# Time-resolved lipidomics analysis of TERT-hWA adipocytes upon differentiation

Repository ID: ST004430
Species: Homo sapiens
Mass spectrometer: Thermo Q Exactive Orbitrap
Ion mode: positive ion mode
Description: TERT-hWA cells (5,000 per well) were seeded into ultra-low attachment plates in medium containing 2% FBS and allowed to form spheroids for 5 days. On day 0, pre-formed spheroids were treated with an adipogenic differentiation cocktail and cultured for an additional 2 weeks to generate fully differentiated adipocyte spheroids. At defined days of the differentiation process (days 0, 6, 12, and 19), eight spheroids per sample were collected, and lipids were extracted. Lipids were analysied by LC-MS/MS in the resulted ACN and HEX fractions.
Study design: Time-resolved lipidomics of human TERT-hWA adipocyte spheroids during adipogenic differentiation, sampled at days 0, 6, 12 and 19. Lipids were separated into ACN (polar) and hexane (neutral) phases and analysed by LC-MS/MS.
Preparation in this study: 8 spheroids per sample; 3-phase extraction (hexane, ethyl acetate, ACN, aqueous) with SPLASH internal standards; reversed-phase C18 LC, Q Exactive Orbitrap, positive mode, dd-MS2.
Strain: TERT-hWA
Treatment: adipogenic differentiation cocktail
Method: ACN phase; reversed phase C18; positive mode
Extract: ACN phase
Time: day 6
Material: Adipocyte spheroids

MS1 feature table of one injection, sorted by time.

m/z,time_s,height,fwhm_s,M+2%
710.491,435,1.1e5,11,-
420.405,435,1.1e5,37,-
573.851,435,6.6e4,319,-
292.110,435,3.2e4,16,-
316.176,435,2.9e4,42,-
1159.687,438,1.5e5,13,-
1138.757,438,1.1e5,11,-
676.492,438,7.5e4,21,-
368.872,438,2.7e4,64,-
448.400,440,5.9e4,45,-
314.233,440,3.0e4,59,-
470.813,443,4.7e4,292,-
563.822,443,3.9e4,147,-
604.791,443,3.8e4,295,-
492.886,443,2.7e4,37,-
317.886,446,3.8e4,289,-
774.565,446,3.6e4,35,-
447.315,446,3.4e4,32,-
469.295,446,3.1e4,16,-
364.306,446,2.7e4,16,-
859.607,448,1.2e5,37,-
534.396,448,1.1e5,11,-
510.356,448,9.2e4,40,-
534.453,448,8.3e4,45,-
818.782,448,5.2e4,311,-
800.581,448,3.4e4,21,-
640.834,451,6.8e4,367,-
376.379,451,6.2e4,40,-
762.821,451,3.7e4,187,-
447.380,451,3.5e4,29,-
309.131,451,3.1e4,45,-
469.364,451,3.0e4,29,-
453.862,454,3.3e4,45,-
350.823,454,2.7e4,35,-
283.190,454,2.6e4,24,-
499.905,456,5.2e4,298,-
719.855,456,3.4e4,90,-
332.243,456,3.2e4,107,-
421.889,456,3.0e4,104,-
564.815,456,2.9e4,40,-
750.794,459,6.2e4,364,-
472.438,459,6.0e4,27,-
641.838,459,5.4e4,351,-
427.380,459,3.8e4,24,-
273.139,459,3.7e4,134,-
820.780,459,3.5e4,32,-
281.165,459,3.0e4,80,-
698.793,462,5.5e4,359,-
283.116,462,2.6e4,32,-
426.367,464,1.1e5,45,-
752.523,464,6.5e4,13,-
777.813,464,3.7e4,85,-
252.998,464,3.3e4,101,-
343.173,464,2.6e4,16,-
307.857,464,2.5e4,19,-
256.155,464,2.5e4,29,-
443.335,464,2.5e4,29,-
330.191,464,2.4e4,35,-
548.468,467,1.3e5,42,-
463.319,467,9.0e4,42,-
520.437,467,8.9e4,50,-
332.916,467,4.6e4,270,-
307.190,467,4.4e4,40,-
672.778,467,3.3e4,120,-
292.110,467,2.8e4,35,-
688.763,470,2.7e4,50,-
582.864,472,2.9e4,53,-
852.561,475,7.9e4,13,-
436.413,475,5.7e4,13,-
414.431,475,5.5e4,13,-
302.233,475,4.1e4,123,-
332.243,475,2.7e4,19,-
257.100,475,2.7e4,45,-
499.319,478,1.4e5,35,-
589.390,478,1.0e5,11,-
728.524,478,7.5e4,50,-
448.437,478,4.9e4,27,-
463.370,478,3.6e4,24,-
340.931,480,3.4e4,174,-
262.253,480,3.3e4,35,-
280.249,480,2.5e4,16,-
717.556,483,3.2e4,11,-
265.180,483,3.1e4,29,-
964.786,486,3.7e4,139,-
385.154,486,3.1e4,37,-
385.184,488,3.5e4,77,-
716.524,488,3.5e4,40,-
317.886,491,3.3e4,53,-
537.357,494,1.1e5,19,-
606.788,494,3.3e4,109,-
271.190,494,2.9e4,16,-
392.266,494,2.7e4,27,-
804.555,496,1.4e5,24,-
734.498,496,1.2e5,19,-
393.340,496,6.3e4,24,-
557.446,496,3.0e4,37,-
497.259,496,2.9e4,29,-
319.224,496,2.9e4,48,-
702.538,496,2.8e4,13,-
828.811,499,8.0e4,322,-
462.147,499,5.4e4,165,-
269.075,499,4.9e4,511,-
445.335,499,4.3e4,13,-
844.795,499,3.1e4,85,-
327.382,499,2.9e4,19,-
954.757,499,2.8e4,29,-
344.035,499,2.7e4,19,-
654.248,501,1.5e5,16,45
268.155,501,4.2e4,249,-
337.235,501,3.8e4,90,-
483.291,501,3.7e4,16,-
834.766,501,3.6e4,168,-
886.769,501,3.4e4,69,-
371.101,501,3.4e4,16,-
495.834,501,3.2e4,201,-
620.777,501,2.7e4,21,-
787.842,501,2.6e4,35,-
271.033,504,6.5e4,397,-
776.807,504,4.2e4,340,-
309.284,504,3.2e4,19,-
325.200,504,2.9e4,32,-
684.804,507,5.4e4,364,-
475.379,507,5.3e4,29,-
497.361,507,5.3e4,32,-
381.189,507,3.2e4,24,-
830.576,509,1.0e5,13,-
852.560,509,9.5e4,11,-
400.904,509,3.7e4,128,-
576.466,512,1.4e5,13,-
679.450,512,6.1e4,16,-
803.543,512,4.8e4,51,-
514.876,512,4.4e4,257,-
283.176,512,3.0e4,24,-
820.778,512,2.9e4,13,-
802.598,512,2.6e4,19,-
724.508,515,9.5e4,19,-
569.386,515,6.3e4,14,-
696.476,515,5.3e4,11,-
326.269,515,2.7e4,24,-
820.509,518,9.5e4,24,-
802.536,518,4.9e4,40,-
480.159,518,3.2e4,30,-
381.341,518,3.1e4,51,-
730.607,520,5.0e4,16,-
348.239,520,4.1e4,314,-
295.116,520,3.4e4,173,-
414.313,520,3.3e4,54,-
328.248,520,3.3e4,222,-
252.181,520,3.2e4,86,-
541.451,520,3.2e4,48,-
330.228,520,2.8e4,35,-
874.558,523,1.1e5,21,-
727.509,523,6.6e4,27,-
404.410,523,4.7e4,22,-
316.249,523,4.2e4,262,-
406.244,523,4.0e4,284,-
723.543,523,3.8e4,13,-
320.244,523,3.4e4,128,-
292.212,523,3.1e4,45,-
346.032,523,2.9e4,35,-
922.501,526,1.2e5,13,-
787.620,526,1.0e5,13,-
778.537,526,8.0e4,38,-
777.540,526,6.2e4,13,-
763.538,526,5.4e4,11,-
393.288,526,5.2e4,35,-
286.274,526,3.9e4,230,-
400.233,526,3.8e4,198,-
392.266,526,3.3e4,24,-
330.170,526,3.2e4,43,-
374.254,526,2.8e4,40,-
662.477,528,4.8e4,13,-
904.592,531,6.8e4,11,-
383.331,536,5.9e4,13,-
792.578,536,5.1e4,16,-
526.532,536,3.9e4,11,-
344.207,536,3.5e4,46,-
411.173,536,3.4e4,152,-
311.185,536,3.1e4,64,-
481.474,539,6.1e4,19,-
378.901,539,5.9e4,364,-
709.826,539,4.3e4,311,-
554.197,539,2.9e4,32,-
332.244,539,2.8e4,46,-
302.233,542,3.3e4,62,-
497.259,542,3.2e4,30,-
537.167,542,3.0e4,21,-
281.136,542,2.9e4,48,-
427.847,542,2.8e4,19,-
265.143,542,2.8e4,21,-
702.537,542,2.7e4,19,-
694.833,544,6.0e4,330,-
499.290,544,5.0e4,13,-
828.553,544,3.1e4,13,-
495.835,544,2.9e4,13,-
470.813,547,3.8e4,54,-
714.508,547,3.2e4,22,-
326.254,547,3.0e4,30,-
343.173,547,2.9e4,35,-
256.155,547,2.8e4,19,-
327.382,547,2.8e4,40,-
692.523,550,1.2e5,27,-
719.855,550,3.9e4,83,-
366.264,550,3.2e4,40,-
309.168,550,2.7e4,24,-
764.519,552,5.2e4,11,-
546.344,552,4.1e4,131,-
285.243,552,2.9e4,13,-
931.530,555,1.0e5,11,-
738.508,555,9.7e4,11,-
627.536,555,9.2e4,13,-
887.566,555,8.3e4,11,-
768.555,555,6.2e4,19,-
794.571,555,5.2e4,29,-
352.248,555,4.0e4,158,-
736.544,555,3.7e4,11,-
688.524,555,3.2e4,40,-
745.558,558,1.6e5,37,-
762.821,558,4.1e4,54,-
504.500,558,3.8e4,13,-
886.770,558,3.6e4,46,-
740.523,558,3.5e4,24,-
582.863,558,3.2e4,24,-
257.100,558,3.1e4,35,-
317.136,558,3.0e4,40,-
719.571,561,1.2e5,21,-
484.801,561,3.8e4,51,-
313.236,561,3.7e4,171,-
379.253,561,3.5e4,35,-
283.190,561,3.0e4,80,-
788.545,563,8.4e4,37,-
974.815,563,3.8e4,35,-
536.879,563,2.6e4,35,-
760.202,566,8.3e4,16,-
327.142,566,5.3e4,298,-
480.159,566,3.0e4,24,-
367.173,566,3.0e4,48,-
572.489,569,1.4e5,16,-
762.529,569,1.4e5,27,-
757.445,569,1.3e5,11,-
565.388,569,8.4e4,13,-
283.152,569,4.0e4,238,-
664.529,569,3.9e4,21,-
400.904,569,3.6e4,51,-
495.834,569,3.1e4,24,-
592.458,571,1.4e5,11,-
640.588,571,1.2e5,24,-
460.306,571,3.1e4,13,-
896.798,574,5.7e4,322,-
651.867,574,5.2e4,324,-
752.792,574,4.1e4,235,-
838.560,574,4.0e4,11,-
536.804,574,3.5e4,43,-
505.863,577,7.7e4,303,-
616.816,577,6.5e4,373,-
352.103,577,3.7e4,165,-
604.791,577,3.1e4,24,-
820.779,577,3.0e4,21,-
790.540,579,6.8e4,11,-
337.235,579,3.7e4,67,-
330.170,579,3.2e4,43,-
764.560,582,1.0e5,24,-
770.569,582,7.7e4,35,-
906.827,582,4.9e4,235,-
964.786,582,3.5e4,56,-
309.131,582,3.3e4,78,-
567.892,585,4.3e4,200,-
748.528,587,1.5e5,16,-
408.919,587,3.8e4,219,-
299.258,587,3.7e4,235,-
601.472,587,3.2e4,24,-
344.035,587,3.1e4,67,-
964.590,590,7.1e4,16,-
702.539,590,4.9e4,67,-
352.233,590,4.5e4,327,-
400.233,590,4.3e4,38,-
765.562,590,4.2e4,21,-
385.154,590,3.9e4,102,-
896.604,593,1.1e5,22,-
793.547,593,1.1e5,24,-
757.585,593,7.3e4,11,-
759.627,593,7.2e4,14,-
744.495,593,6.7e4,11,-
812.494,593,6.0e4,19,-
818.588,593,5.6e4,19,-
252.181,593,4.5e4,21,-
792.590,593,4.2e4,13,-
541.451,593,3.8e4,59,-
739.706,593,3.7e4,11,-
404.265,593,3.5e4,271,-
399.200,593,3.5e4,22,-
257.137,593,3.4e4,155,-
259.206,593,3.3e4,110,-
284.222,593,3.3e4,43,-
265.143,593,3.2e4,32,-
770.510,595,1.0e5,24,-
890.511,595,8.2e4,22,-
872.538,595,6.4e4,19,-
517.426,595,5.8e4,30,-
381.341,595,4.1e4,38,-
414.313,595,3.8e4,30,-
348.347,595,3.6e4,24,-
839.514,595,3.5e4,11,-
332.243,595,3.4e4,41,-
364.306,595,3.2e4,14,-
796.506,598,5.1e4,16,-
958.499,598,4.4e4,22,-
262.253,598,4.3e4,14,-
562.483,598,3.6e4,19,-
792.554,601,9.4e4,16,-
738.505,601,8.1e4,14,-
420.260,601,4.3e4,113,-
283.226,601,3.9e4,265,-
311.184,601,3.7e4,25,-
712.490,603,1.5e5,16,-
290.196,603,8.1e4,1711,-
734.474,603,6.3e4,11,-
729.592,603,6.1e4,19,-
539.408,606,5.0e4,25,-
302.233,606,3.5e4,62,-
330.228,606,3.3e4,38,-
363.930,609,6.1e4,349,-
300.181,609,5.7e4,381,-
787.595,609,4.6e4,24,-
339.142,609,3.6e4,22,-
998.290,612,1.5e5,8,-
1000.289,612,1.2e5,11,-
626.845,612,7.2e4,333,-
336.202,612,4.5e4,121,-
332.916,612,4.4e4,16,-
258.170,612,4.3e4,447,-
295.116,612,4.1e4,16,-
269.074,612,3.9e4,38,-
392.265,612,3.9e4,38,-
406.329,612,3.6e4,22,-
292.864,612,3.3e4,30,-
630.806,614,4.7e4,16,-
288.922,614,4.1e4,33,-
265.180,614,3.5e4,16,-
514.876,614,3.4e4,16,-
309.131,614,3.3e4,16,-
752.790,614,3.2e4,19,-
796.586,617,6.1e4,41,-
774.544,617,5.6e4,11,-
285.131,617,5.4e4,233,-
369.189,617,3.9e4,187,-
400.903,617,3.4e4,22,-
583.880,620,7.5e4,308,-
286.274,620,4.4e4,27,-
323.147,620,4.3e4,238,-
557.446,620,4.1e4,19,-
762.820,620,4.0e4,30,-
340.930,620,3.9e4,89,-
295.152,623,4.8e4,319,-
290.160,623,4.2e4,153,-
765.065,625,9.0e4,13,-
778.072,625,7.8e4,16,-
376.233,625,5.5e4,273,-
306.243,625,5.1e4,413,-
391.108,625,4.4e4,265,-
320.243,625,3.6e4,62,-
685.552,628,1.3e5,76,-
969.530,628,9.9e4,27,-
531.441,628,9.5e4,30,-
330.264,628,4.8e4,43,-
764.101,631,1.2e5,13,-
912.069,631,9.8e4,13,-
877.576,631,9.3e4,24,-
1037.521,631,8.3e4,27,-
310.223,631,6.9e4,81,-
906.555,631,6.9e4,11,-
562.542,631,6.6e4,13,-
1183.520,631,5.4e4,19,-
278.132,631,3.5e4,24,-
281.165,631,3.4e4,43,-
742.537,633,1.2e5,49,-
859.562,633,9.7e4,16,-
895.548,633,9.5e4,27,-
473.398,633,9.5e4,14,-
775.521,633,8.8e4,13,-
797.590,633,5.8e4,27,-
253.216,633,5.3e4,164,-
336.238,633,4.9e4,341,-
788.553,633,4.9e4,14,-
768.550,636,1.6e5,22,-
513.371,636,1.4e5,16,-
901.542,636,1.4e5,27,-
1115.533,636,1.0e5,22,-
690.543,636,9.8e4,27,-
753.745,636,9.4e4,24,-
492.442,636,8.7e4,14,-
873.568,636,8.6e4,24,-
739.227,636,6.0e4,14,-
705.237,636,5.3e4,22,-
258.170,636,5.0e4,11,-
768.206,636,4.7e4,13,-
700.223,636,4.2e4,16,-
734.219,639,7.5e4,19,-
393.288,639,7.0e4,111,-
546.344,639,5.2e4,226,-
